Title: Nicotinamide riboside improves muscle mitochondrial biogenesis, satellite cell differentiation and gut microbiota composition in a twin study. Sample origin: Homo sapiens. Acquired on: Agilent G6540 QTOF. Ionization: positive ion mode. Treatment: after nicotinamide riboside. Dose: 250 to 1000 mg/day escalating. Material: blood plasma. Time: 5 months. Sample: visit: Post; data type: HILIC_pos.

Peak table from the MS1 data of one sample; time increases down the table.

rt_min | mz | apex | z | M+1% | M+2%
3.11 | 372.270 | 4.1e2 | - | - | -
3.11 | 251.182 | 4.0e2 | - | - | -
3.11 | 236.939 | 3.9e2 | - | - | -
3.12 | 322.286 | 7.1e2 | - | - | -
3.12 | 119.089 | 6.1e2 | - | - | -
3.12 | 213.195 | 5.0e2 | - | - | -
3.12 | 214.180 | 4.7e2 | - | - | -
3.13 | 125.937 | 1.2e3 | - | - | -
3.13 | 226.160 | 1.2e3 | - | - | -
3.13 | 266.225 | 6.6e2 | - | - | -
3.13 | 251.155 | 5.5e2 | - | - | -
3.13 | 243.205 | 5.1e2 | - | - | -
3.13 | 688.520 | 4.9e2 | - | - | -
3.13 | 466.372 | 4.9e2 | - | - | -
3.13 | 166.084 | 4.0e2 | - | - | -
3.14 | 86.908 | 1.8e3 | - | - | -
3.14 | 114.091 | 4.2e2 | - | - | -
3.14 | 156.112 | 4.1e2 | - | - | -
3.15 | 139.051 | 4.6e2 | - | - | -
3.15 | 265.117 | 3.8e2 | - | - | -
3.16 | 229.198 | 6.3e2 | - | - | -
3.16 | 300.200 | 4.8e2 | - | - | -
3.16 | 298.116 | 4.8e2 | - | - | -
3.17 | 168.124 | 9.7e2 | - | - | -
3.17 | 195.148 | 7.5e2 | - | - | -
3.17 | 391.344 | 6.1e2 | - | - | -
3.17 | 208.133 | 3.9e2 | - | - | -
3.18 | 381.340 | 1.0e3 | - | - | -
3.18 | 114.065 | 5.7e2 | - | - | -
3.18 | 378.327 | 5.6e2 | - | - | -
3.18 | 289.293 | 5.5e2 | - | - | -
3.18 | 172.098 | 4.1e2 | - | - | -
3.19 | 601.475 | 5.7e2 | - | - | -
3.19 | 365.344 | 5.3e2 | - | - | -
3.19 | 577.523 | 4.5e2 | - | - | -
3.20 | 336.314 | 1.2e3 | - | - | -
3.20 | 203.064 | 5.8e2 | - | - | -
3.20 | 234.222 | 4.8e2 | - | - | -
3.20 | 344.228 | 4.2e2 | - | - | -
3.21 | 513.416 | 8.1e2 | - | - | -
3.21 | 425.367 | 7.9e2 | - | - | -
3.21 | 309.301 | 4.4e2 | - | - | -
3.21 | 440.383 | 4.3e2 | - | - | -
3.21 | 193.143 | 4.0e2 | - | - | -
3.22 | 664.463 | 6.5e2 | - | - | -
3.22 | 155.118 | 4.2e2 | - | - | -
3.23 | 60.080 | 1.5e3 | - | - | -
3.23 | 226.105 | 8.4e2 | - | - | -
3.24 | 206.189 | 5.7e2 | - | - | -
3.24 | 162.113 | 5.6e2 | - | - | -
3.24 | 111.092 | 4.5e2 | - | - | -
3.25 | 266.221 | 5.5e2 | - | - | -
3.26 | 190.912 | 1.3e3 | - | - | -
3.26 | 281.088 | 6.5e2 | - | - | -
3.26 | 242.221 | 5.0e2 | - | - | -
3.27 | 610.719 | 9.4e2 | - | - | -
3.27 | 358.833 | 9.0e2 | - | - | -
3.27 | 142.087 | 8.6e2 | - | - | -
3.27 | 497.421 | 4.6e2 | - | - | -
3.27 | 181.171 | 4.1e2 | - | - | -
3.28 | 701.405 | 9.9e2 | 1 | 56 | -
3.28 | 376.297 | 9.1e2 | - | - | -
3.28 | 266.152 | 6.7e2 | - | - | -
3.28 | 410.229 | 5.1e2 | - | - | -
3.28 | 612.713 | 4.6e2 | - | - | -
3.28 | 195.185 | 4.0e2 | - | - | -
3.29 | 183.005 | 1.4e3 | - | - | -
3.29 | 422.303 | 1.0e3 | - | - | -
3.29 | 239.146 | 5.6e2 | - | - | -
3.29 | 326.039 | 5.3e2 | - | - | -
3.29 | 290.286 | 4.1e2 | - | - | -
3.30 | 628.687 | 2.3e3 | - | - | -
3.30 | 1006.511 | 8.1e2 | 1 | 67 | -
3.30 | 881.572 | 6.3e2 | - | - | -
3.31 | 1216.413 | 2.2e3 | 1 | 38 | -
3.31 | 459.307 | 2.1e3 | - | - | -
3.31 | 1300.374 | 1.8e3 | 1 | 54 | 57
3.31 | 1214.416 | 1.7e3 | - | - | -
3.31 | 429.295 | 1.7e3 | - | - | -
3.31 | 1468.296 | 1.5e3 | 1 | 62 | -
3.31 | 1554.254 | 1.1e3 | - | - | -
3.31 | 1131.452 | 1.1e3 | - | - | -
3.31 | 1258.392 | 1.1e3 | 1 | 54 | -
3.31 | 798.609 | 1.0e3 | - | - | -
3.31 | 357.237 | 7.9e2 | - | - | -
3.31 | 630.687 | 7.5e2 | - | - | -
3.31 | 921.550 | 7.4e2 | 1 | 66 | 58
3.31 | 462.762 | 7.4e2 | - | - | -
3.31 | 1088.475 | 5.6e2 | - | - | -
3.31 | 1509.272 | 5.6e2 | - | - | -
3.31 | 1387.339 | 5.1e2 | - | - | -
3.31 | 1593.237 | 5.1e2 | - | - | -
3.31 | 265.128 | 4.6e2 | - | - | -
3.31 | 649.425 | 4.3e2 | - | - | -
3.31 | 679.441 | 3.9e2 | - | - | -
3.32 | 156.041 | 1.6e3 | - | - | -
3.32 | 1382.335 | 1.1e3 | 1 | 64 | -
3.32 | 882.569 | 1.1e3 | - | - | -
3.32 | 1341.358 | 7.7e2 | 1 | 103 | 89
3.32 | 1049.493 | 6.7e2 | - | - | -
3.32 | 1595.235 | 5.1e2 | - | - | -
3.32 | 1511.274 | 5.0e2 | - | - | -
3.32 | 1132.950 | 4.3e2 | - | - | -
3.32 | 1468.787 | 4.3e2 | 2 | 225 | -
3.32 | 1509.777 | 4.2e2 | 2 | 169 | -
3.32 | 1556.253 | 4.0e2 | - | - | -
3.32 | 461.305 | 3.9e2 | - | - | -
3.33 | 376.805 | 1.1e3 | - | - | -
3.33 | 1466.297 | 1.1e3 | 1 | 57 | -
3.33 | 1050.491 | 1.1e3 | - | - | -
3.33 | 401.265 | 1.1e3 | - | - | -
3.33 | 517.348 | 1.0e3 | - | - | -
3.33 | 1005.510 | 7.9e2 | - | - | -
3.33 | 1173.430 | 7.5e2 | 1 | 115 | 99
3.33 | 1550.262 | 7.3e2 | 1 | 72 | -
3.33 | 577.368 | 6.7e2 | 1 | 39 | -
3.33 | 504.336 | 6.4e2 | - | - | -
3.33 | 1172.434 | 5.9e2 | - | - | -
3.33 | 1220.407 | 4.7e2 | - | - | -
3.33 | 1426.817 | 4.3e2 | 2 | 127 | -
3.33 | 627.694 | 4.3e2 | - | - | -
3.33 | 592.385 | 4.0e2 | - | - | -
3.34 | 712.648 | 2.4e3 | - | - | -
3.34 | 460.766 | 2.3e3 | - | - | -
3.34 | 374.808 | 2.2e3 | - | - | -
3.34 | 1384.335 | 1.7e3 | 1 | 43 | 78
3.34 | 547.357 | 1.4e3 | - | - | -
3.34 | 1215.415 | 1.1e3 | - | - | -
3.34 | 714.646 | 8.2e2 | - | - | -
3.34 | 294.843 | 7.6e2 | - | - | -
3.34 | 1426.317 | 7.2e2 | 1 | 76 | 44
3.34 | 1388.330 | 4.9e2 | - | - | -
3.34 | 884.564 | 4.3e2 | - | - | -
3.34 | 1299.875 | 4.2e2 | 1 | 97 | -
3.34 | 53.618 | 4.0e2 | - | - | -
3.35 | 1298.375 | 2.0e3 | - | - | -
3.35 | 489.316 | 1.6e3 | 1 | 33 | -
3.35 | 385.272 | 1.3e3 | - | - | -
3.35 | 1470.295 | 1.3e3 | - | - | -
3.35 | 1218.410 | 1.2e3 | - | - | -
3.35 | 561.373 | 8.1e2 | 1 | 35 | -
3.35 | 1089.474 | 7.4e2 | 1 | 99 | -
3.35 | 1257.399 | 7.3e2 | - | - | -
3.35 | 460.306 | 7.2e2 | - | - | -
3.35 | 920.552 | 6.4e2 | - | - | -
3.35 | 534.348 | 4.9e2 | - | - | -
3.35 | 126.920 | 4.7e2 | - | - | -
3.35 | 1135.448 | 4.7e2 | 1 | 110 | -
3.35 | 430.299 | 4.5e2 | - | - | -
3.35 | 968.527 | 4.5e2 | - | - | -
3.35 | 193.141 | 4.0e2 | - | - | -
3.35 | 1596.235 | 3.9e2 | 1 | 67 | -
3.36 | 1130.453 | 2.2e3 | - | - | -
3.36 | 1552.258 | 1.4e3 | 1 | 53 | -
3.36 | 966.532 | 1.1e3 | - | - | -
3.36 | 1594.236 | 6.4e2 | - | - | -
3.36 | 1472.292 | 4.9e2 | - | - | -
3.36 | 1304.366 | 4.0e2 | - | - | -
3.37 | 445.291 | 1.4e3 | 1 | 37 | -
3.37 | 533.341 | 7.4e2 | - | - | -
3.37 | 233.076 | 6.3e2 | - | - | -
3.37 | 196.075 | 6.3e2 | - | - | -
3.37 | 1384.840 | 5.9e2 | - | - | -
3.38 | 503.332 | 1.8e3 | - | - | -
3.38 | 371.255 | 1.6e3 | - | - | -
3.38 | 591.384 | 1.1e3 | - | - | -
3.38 | 473.322 | 1.0e3 | - | - | -
3.38 | 635.409 | 8.3e2 | - | - | -
3.39 | 189.052 | 1.0e3 | - | - | -
3.39 | 466.289 | 6.5e2 | - | - | -
3.40 | 281.087 | 3.9e2 | - | - | -
3.41 | 288.290 | 1.2e3 | - | - | -
3.41 | 158.118 | 1.2e3 | - | - | -
3.41 | 962.221 | 6.8e2 | - | - | -
3.41 | 920.359 | 6.4e2 | - | - | -
3.41 | 203.065 | 5.3e2 | - | - | -
3.42 | 1010.071 | 2.2e3 | - | - | -
3.42 | 1006.077 | 2.0e3 | - | - | -
3.42 | 838.641 | 1.9e3 | - | - | -
3.42 | 861.570 | 1.7e3 | - | - | -
3.42 | 840.638 | 1.6e3 | - | - | -
3.42 | 836.644 | 1.6e3 | - | - | -
3.42 | 817.712 | 1.5e3 | - | - | -
3.42 | 815.716 | 1.3e3 | - | - | -
3.42 | 1012.069 | 1.3e3 | - | - | -
3.42 | 819.709 | 1.1e3 | - | - | -
3.42 | 821.707 | 1.0e3 | - | - | -
3.42 | 880.498 | 1.0e3 | - | - | -
3.42 | 796.783 | 1.0e3 | - | - | -
3.42 | 1002.082 | 9.0e2 | - | - | -
3.42 | 308.293 | 8.9e2 | - | - | -
3.42 | 794.784 | 8.8e2 | - | - | -
3.42 | 985.145 | 8.8e2 | - | - | -
3.42 | 989.137 | 8.4e2 | - | - | -
3.42 | 786.274 | 8.4e2 | - | - | -
3.42 | 899.430 | 7.8e2 | - | - | -
3.42 | 924.355 | 7.3e2 | - | - | -
3.42 | 834.645 | 7.1e2 | - | - | -
3.42 | 798.779 | 7.0e2 | - | - | -
3.42 | 1014.070 | 6.7e2 | - | - | -
3.42 | 266.753 | 5.8e2 | - | - | -
3.42 | 143.118 | 5.5e2 | - | - | -
3.42 | 1231.871 | 4.9e2 | - | - | -
3.42 | 239.150 | 4.7e2 | - | - | -
3.42 | 266.223 | 4.5e2 | - | - | -
3.42 | 557.443 | 4.1e2 | - | - | -
3.43 | 1008.072 | 2.1e3 | - | - | -
3.43 | 338.688 | 2.1e3 | - | - | -
3.43 | 410.622 | 1.7e3 | - | - | -
3.43 | 1004.078 | 1.5e3 | - | - | -
3.43 | 350.325 | 1.3e3 | - | - | -
3.43 | 708.351 | 1.2e3 | - | - | -
3.43 | 560.486 | 1.2e3 | - | - | -
3.43 | 782.282 | 1.1e3 | - | - | -
3.43 | 636.413 | 1.0e3 | - | - | -
3.43 | 784.276 | 1.0e3 | - | - | -
3.43 | 710.346 | 9.6e2 | - | - | -
3.43 | 712.345 | 9.2e2 | - | - | -
3.43 | 987.142 | 8.7e2 | - | - | -
3.43 | 706.356 | 7.9e2 | - | - | -
3.43 | 632.414 | 7.0e2 | - | - | -
3.43 | 858.212 | 6.5e2 | - | - | -
3.43 | 564.478 | 5.8e2 | - | - | -
3.43 | 498.287 | 4.9e2 | - | - | -
3.43 | 408.180 | 4.8e2 | - | - | -
3.43 | 702.534 | 4.5e2 | - | - | -
3.43 | 300.200 | 4.2e2 | - | - | -
3.44 | 188.826 | 2.0e3 | - | - | -
3.44 | 486.552 | 1.8e3 | - | - | -
3.44 | 484.557 | 1.5e3 | - | - | -
3.44 | 562.482 | 1.4e3 | - | - | -
3.44 | 116.891 | 1.3e3 | - | - | -
3.44 | 412.620 | 1.3e3 | - | - | -
3.44 | 558.486 | 1.2e3 | - | - | -
3.44 | 634.417 | 1.1e3 | - | - | -
3.44 | 488.550 | 1.0e3 | - | - | -
3.44 | 340.685 | 9.5e2 | - | - | -
3.44 | 482.556 | 8.3e2 | - | - | -
3.44 | 414.299 | 8.2e2 | - | - | -
3.44 | 638.412 | 7.5e2 | - | - | -
3.44 | 414.617 | 7.5e2 | - | - | -
3.44 | 408.624 | 7.5e2 | - | - | -
3.44 | 968.210 | 6.1e2 | - | - | -
3.44 | 632.423 | 5.9e2 | - | - | -
3.44 | 391.285 | 5.0e2 | - | - | -
3.44 | 227.032 | 4.9e2 | - | - | -
3.44 | 469.390 | 4.9e2 | - | - | -
3.44 | 470.267 | 4.3e2 | - | - | -
3.44 | 91.965 | 4.2e2 | - | - | -
3.44 | 114.066 | 4.0e2 | - | - | -
3.45 | 334.693 | 2.1e3 | - | - | -
3.45 | 432.309 | 1.3e3 | - | - | -
3.45 | 73.035 | 4.0e2 | - | - | -
3.46 | 533.325 | 6.8e2 | - | - | -
3.46 | 500.287 | 6.1e2 | - | - | -
3.47 | 564.487 | 4.6e2 | - | - | -
3.47 | 367.374 | 3.9e2 | - | - | -
3.48 | 71.037 | 8.2e2 | - | - | -
3.51 | 408.626 | 5.7e2 | - | - | -
3.52 | 225.035 | 1.4e3 | - | - | -
3.52 | 276.195 | 1.2e3 | - | - | -
3.52 | 547.399 | 6.1e2 | - | - | -
3.52 | 260.071 | 6.1e2 | - | - | -
3.52 | 392.651 | 4.3e2 | - | - | -
3.53 | 258.101 | 6.8e2 | - | - | -
3.53 | 297.242 | 5.3e2 | - | - | -
3.53 | 227.030 | 4.9e2 | - | - | -
3.53 | 506.216 | 4.6e2 | - | - | -
3.53 | 91.966 | 4.2e2 | - | - | -
3.54 | 264.756 | 1.5e3 | - | - | -
3.54 | 189.058 | 1.0e3 | - | - | -
3.54 | 145.097 | 8.5e2 | - | - | -
3.54 | 243.285 | 8.5e2 | - | - | -
3.54 | 266.225 | 7.5e2 | - | - | -
3.54 | 246.784 | 7.3e2 | - | - | -
3.54 | 594.154 | 7.1e2 | - | - | -
3.54 | 634.419 | 7.1e2 | - | - | -
3.54 | 180.103 | 6.6e2 | - | - | -
3.54 | 558.489 | 6.6e2 | - | - | -
3.54 | 542.512 | 5.7e2 | - | - | -
3.54 | 435.180 | 5.5e2 | - | - | -
3.54 | 195.148 | 5.2e2 | - | - | -
3.54 | 692.374 | 4.2e2 | - | - | -
3.54 | 786.202 | 3.9e2 | - | - | -
3.54 | 283.177 | 3.8e2 | - | - | -
3.55 | 376.298 | 1.7e3 | - | - | -
3.55 | 366.372 | 1.2e3 | - | - | -
3.55 | 994.096 | 8.8e2 | - | - | -
3.55 | 190.823 | 8.5e2 | - | - | -
3.55 | 594.162 | 8.1e2 | - | - | -
3.55 | 269.977 | 7.5e2 | - | - | -
3.55 | 990.100 | 6.4e2 | - | - | -
3.55 | 398.644 | 5.7e2 | - | - | -
3.55 | 290.103 | 5.4e2 | - | - | -
3.55 | 184.046 | 5.1e2 | - | - | -
3.55 | 490.548 | 4.7e2 | - | - | -
3.55 | 924.360 | 4.7e2 | - | - | -
3.55 | 988.104 | 4.1e2 | - | - | -
3.55 | 248.781 | 4.1e2 | - | - | -
3.55 | 435.272 | 4.1e2 | - | - | -
3.55 | 299.139 | 4.0e2 | - | - | -
3.55 | 1004.086 | 3.9e2 | - | - | -
3.56 | 336.324 | 1.6e3 | - | - | -
3.56 | 283.008 | 1.2e3 | - | - | -
3.56 | 600.469 | 1.2e3 | - | - | -
3.56 | 312.156 | 9.9e2 | - | - | -
3.56 | 346.132 | 7.1e2 | - | - | -
3.56 | 976.122 | 5.2e2 | - | - | -
3.56 | 618.441 | 4.6e2 | - | - | -
3.56 | 111.091 | 4.3e2 | - | - | -
3.56 | 262.069 | 4.2e2 | - | - | -
3.56 | 782.566 | 3.9e2 | - | - | -
3.57 | 337.143 | 2.2e3 | - | - | -
3.57 | 285.006 | 1.4e3 | - | - | -
3.57 | 468.582 | 7.4e2 | - | - | -
3.57 | 1006.075 | 7.3e2 | - | - | -
3.57 | 301.118 | 7.2e2 | - | - | -
3.57 | 469.394 | 7.1e2 | - | - | -
3.57 | 334.309 | 6.5e2 | - | - | -
3.57 | 1012.070 | 5.7e2 | - | - | -
3.57 | 758.568 | 5.5e2 | - | - | -
3.57 | 759.572 | 4.5e2 | - | - | -
3.57 | 602.467 | 4.3e2 | - | - | -
3.57 | 996.093 | 4.0e2 | - | - | -
3.58 | 244.191 | 1.2e3 | - | - | -
3.58 | 408.178 | 8.3e2 | - | - | -
3.58 | 504.209 | 7.4e2 | - | - | -
3.58 | 257.224 | 6.3e2 | - | - | -
3.58 | 378.326 | 5.9e2 | - | - | -
3.58 | 466.583 | 5.6e2 | - | - | -
3.58 | 520.340 | 5.6e2 | - | - | -
3.58 | 546.508 | 5.4e2 | - | - | -
3.58 | 992.104 | 5.3e2 | - | - | -
3.58 | 239.082 | 5.2e2 | - | - | -
3.58 | 101.059 | 5.2e2 | - | - | -
3.58 | 428.336 | 5.1e2 | - | - | -
3.58 | 385.350 | 5.1e2 | - | - | -
3.58 | 369.385 | 4.6e2 | - | - | -
3.58 | 857.577 | 4.6e2 | - | - | -
3.58 | 219.069 | 4.6e2 | - | - | -
3.58 | 171.148 | 4.4e2 | - | - | -
3.58 | 324.711 | 4.3e2 | - | - | -
3.58 | 746.565 | 4.1e2 | - | - | -
3.58 | 806.569 | 3.9e2 | - | - | -
3.59 | 525.137 | 8.2e2 | - | - | -
3.59 | 338.141 | 6.2e2 | - | - | -
3.59 | 333.302 | 6.2e2 | - | - | -
3.59 | 266.108 | 6.2e2 | - | - | -
3.59 | 544.512 | 5.3e2 | - | - | -
3.59 | 798.780 | 4.9e2 | - | - | -
3.59 | 172.096 | 3.8e2 | - | - | -
3.60 | 395.357 | 1.3e3 | - | - | -
3.60 | 322.714 | 1.1e3 | - | - | -
3.60 | 496.339 | 1.1e3 | - | - | -
3.60 | 470.580 | 8.2e2 | - | - | -
3.60 | 228.089 | 7.1e2 | - | - | -
3.60 | 364.142 | 6.8e2 | - | - | -
3.60 | 472.576 | 6.2e2 | - | - | -
3.60 | 282.277 | 6.1e2 | - | - | -
3.60 | 815.718 | 6.0e2 | - | - | -
3.60 | 675.674 | 5.8e2 | - | - | -
3.60 | 796.783 | 5.1e2 | - | - | -
3.60 | 974.127 | 4.4e2 | - | - | -
3.62 | 122.081 | 1.0e3 | - | - | -
3.62 | 302.124 | 8.5e2 | - | - | -
3.62 | 470.576 | 8.1e2 | - | - | -
3.62 | 391.342 | 6.5e2 | - | - | -
3.62 | 513.418 | 5.8e2 | - | - | -
3.62 | 172.851 | 4.6e2 | - | - | -
3.62 | 616.444 | 3.9e2 | - | - | -
3.63 | 394.648 | 8.5e2 | - | - | -
3.63 | 350.111 | 8.2e2 | - | - | -
3.63 | 384.350 | 8.2e2 | - | - | -
3.63 | 243.135 | 6.8e2 | - | - | -
3.63 | 262.252 | 5.5e2 | - | - | -
3.64 | 122.054 | 7.1e2 | - | - | -
3.64 | 316.322 | 6.9e2 | - | - | -
3.64 | 440.381 | 5.9e2 | - | - | -
3.64 | 170.854 | 5.8e2 | - | - | -
3.64 | 381.339 | 5.3e2 | - | - | -
3.64 | 354.344 | 4.6e2 | - | - | -
3.65 | 383.383 | 1.8e3 | 1 | 20 | -
3.65 | 323.052 | 1.0e3 | - | - | -
3.65 | 320.717 | 9.5e2 | - | - | -
3.65 | 409.372 | 8.7e2 | - | - | -
3.65 | 628.499 | 8.4e2 | - | - | -
3.65 | 156.114 | 5.3e2 | - | - | -
3.65 | 319.281 | 4.8e2 | - | - | -
3.65 | 305.045 | 4.7e2 | - | - | -
3.65 | 288.228 | 4.4e2 | - | - | -
3.66 | 196.023 | 1.4e3 | - | - | -
3.66 | 556.442 | 1.4e3 | - | - | -
3.66 | 318.719 | 7.8e2 | - | - | -
3.66 | 346.074 | 5.1e2 | - | - | -
3.66 | 81.987 | 4.7e2 | - | - | -
3.66 | 222.114 | 4.7e2 | - | - | -
3.66 | 303.067 | 3.9e2 | - | - | -
3.67 | 439.382 | 1.4e3 | - | - | -
3.67 | 644.494 | 8.5e2 | - | - | -
3.67 | 351.330 | 8.4e2 | - | - | -
